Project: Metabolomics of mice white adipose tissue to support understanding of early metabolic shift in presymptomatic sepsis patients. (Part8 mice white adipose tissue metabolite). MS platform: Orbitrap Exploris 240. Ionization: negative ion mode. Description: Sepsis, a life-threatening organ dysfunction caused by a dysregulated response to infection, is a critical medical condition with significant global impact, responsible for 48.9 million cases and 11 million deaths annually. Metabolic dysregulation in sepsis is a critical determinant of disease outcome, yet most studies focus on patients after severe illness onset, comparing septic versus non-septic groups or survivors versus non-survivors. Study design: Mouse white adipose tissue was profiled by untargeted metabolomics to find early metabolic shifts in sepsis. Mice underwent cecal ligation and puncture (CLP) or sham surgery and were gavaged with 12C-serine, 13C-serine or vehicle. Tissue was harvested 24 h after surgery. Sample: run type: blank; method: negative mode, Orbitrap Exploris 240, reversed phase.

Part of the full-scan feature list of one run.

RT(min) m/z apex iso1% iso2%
1.02 149.937 4.0e4 - -
1.02 468.817 3.2e4 - -
1.02 99.926 3.1e4 - -
1.02 291.883 2.9e4 - -
1.04 136.872 3.5e4 - -
1.04 174.829 3.0e4 - -
1.07 416.847 2.6e4 - -
1.09 258.916 5.3e4 - -
1.09 248.887 2.8e4 - -
1.10 232.764 6.4e4 - -
1.10 234.762 4.3e4 - -
1.10 230.766 3.2e4 - -
1.11 102.934 1.1e5 - -
1.11 216.872 6.6e4 - -
1.11 316.733 4.7e4 - -
1.11 202.848 4.1e4 - -
1.11 316.801 3.0e4 - -
1.11 163.897 2.8e4 - -
1.12 208.837 1.2e5 - -
1.12 206.840 1.2e5 - -
1.12 275.824 1.1e5 - -
1.12 230.843 1.1e5 - -
1.12 167.841 9.4e4 - -
1.12 158.847 9.2e4 - -
1.12 312.739 8.2e4 - -
1.12 314.736 7.3e4 - -
1.12 166.833 6.0e4 - -
1.12 183.848 5.1e4 - -
1.12 201.071 5.1e4 - -
1.12 185.875 4.3e4 - -
1.12 203.087 3.5e4 - -
1.12 203.074 3.4e4 - -
1.12 143.865 3.3e4 - -
1.12 217.902 3.3e4 - -
1.12 186.853 3.2e4 - -
1.12 200.851 3.2e4 - -
1.12 222.830 3.1e4 - -
1.12 223.848 3.0e4 - -
1.12 318.799 2.7e4 - -
1.12 224.827 2.5e4 - -
1.13 265.851 1.1e5 - -
1.13 157.863 8.3e4 - -
1.13 267.848 8.2e4 - -
1.13 171.879 7.9e4 - -
1.13 159.860 6.9e4 - -
1.13 141.868 6.4e4 - -
1.13 283.856 6.4e4 - -
1.13 223.840 5.3e4 - -
1.13 184.856 4.2e4 - -
1.13 324.765 3.6e4 - -
1.13 322.768 3.2e4 - -
1.13 258.819 3.0e4 - -
1.13 232.840 2.3e4 - -
1.15 145.881 1.2e5 - -
1.15 261.815 1.0e5 - -
1.15 173.876 4.9e4 - -
1.15 191.867 4.9e4 - -
1.15 171.820 4.7e4 - -
1.15 169.823 4.1e4 - -
1.15 285.853 4.1e4 - -
1.15 217.851 3.6e4 - -
1.15 269.846 2.7e4 - -
1.16 210.879 5.7e4 - -
1.16 119.908 5.6e4 - -
1.18 122.894 8.0e4 - -
1.18 187.861 7.3e4 - -
1.18 232.859 5.7e4 - -
1.20 224.921 6.1e4 - -
1.20 244.884 4.9e4 - -
1.20 214.893 4.3e4 - -
1.20 234.856 4.1e4 - -
1.20 215.926 3.7e4 - -
1.20 124.891 3.4e4 - -
1.20 106.944 3.3e4 - -
1.20 152.905 2.7e4 - -
1.20 130.937 2.7e4 - -
1.21 161.885 2.6e4 - -
1.21 163.929 2.5e4 - -
1.22 251.002 8.0e4 - -
1.22 249.994 5.2e4 - -
1.22 206.004 4.4e4 - -
1.22 150.071 3.3e4 - -
1.22 396.932 2.7e4 - -
1.23 145.941 5.1e4 - -
1.23 176.979 2.5e4 - -
1.26 228.897 3.1e4 - -
1.28 102.934 9.0e4 - -
1.28 155.910 6.1e4 - -
1.31 265.890 8.6e4 - -
1.31 263.866 3.4e4 - -
1.31 295.882 3.3e4 - -
1.32 293.885 8.5e4 - -
1.34 150.876 2.6e4 - -
1.36 275.919 7.4e4 - -
1.36 208.934 2.5e4 - -
1.36 539.788 2.4e4 - -
1.37 464.795 2.4e4 - -
1.38 326.830 1.0e5 - -
1.38 98.907 9.1e4 - -
1.38 182.897 7.4e4 - -
